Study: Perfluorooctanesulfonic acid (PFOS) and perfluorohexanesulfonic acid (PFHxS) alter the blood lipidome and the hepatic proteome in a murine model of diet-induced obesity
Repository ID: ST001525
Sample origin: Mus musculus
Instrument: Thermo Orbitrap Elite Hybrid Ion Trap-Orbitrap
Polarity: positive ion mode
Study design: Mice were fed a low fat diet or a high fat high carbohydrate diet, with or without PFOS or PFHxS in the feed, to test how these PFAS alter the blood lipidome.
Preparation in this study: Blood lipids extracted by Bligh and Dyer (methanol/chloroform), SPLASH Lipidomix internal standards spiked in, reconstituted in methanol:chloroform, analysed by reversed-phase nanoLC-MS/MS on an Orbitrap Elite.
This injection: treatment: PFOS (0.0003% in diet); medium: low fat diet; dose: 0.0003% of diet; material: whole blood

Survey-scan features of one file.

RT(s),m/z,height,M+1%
3099,369.392,9.3e2,-
3099,800.577,9.1e2,-
3102,411.094,5.4e3,-
3104,762.596,5.2e3,-
3113,371.162,6.3e3,-
3113,450.297,2.6e3,-
3113,392.293,2.1e3,-
3113,525.179,8.9e2,-
3113,700.545,8.6e2,-
3113,462.948,8.5e2,-
3116,377.091,1.0e4,17
3116,385.178,3.6e3,-
3116,432.884,9.5e2,-
3117,575.502,9.1e2,-
3117,523.133,7.3e2,-
3118,430.913,2.8e3,-
3118,800.159,1.2e3,-
3118,451.301,7.6e2,-
3120,385.274,1.8e3,-
3120,372.166,1.3e3,-
3120,413.091,9.0e2,-
3121,605.548,4.1e3,-
3121,354.347,1.7e3,-
3121,505.309,6.9e2,-
3126,591.323,1.5e3,-
3126,389.251,1.1e3,-
3126,766.537,1.1e3,-
3126,399.096,8.1e2,-
3128,550.327,1.3e4,34
3128,363.196,1.6e3,-
3128,873.199,1.1e3,-
3128,755.619,1.0e3,-
3128,483.327,8.4e2,-
3130,506.087,1.2e3,-
3130,547.490,8.2e2,-
3130,631.564,7.2e2,-
3134,571.428,1.8e3,-
3134,443.253,1.5e3,-
3134,391.091,1.2e3,-
3134,759.636,1.1e3,-
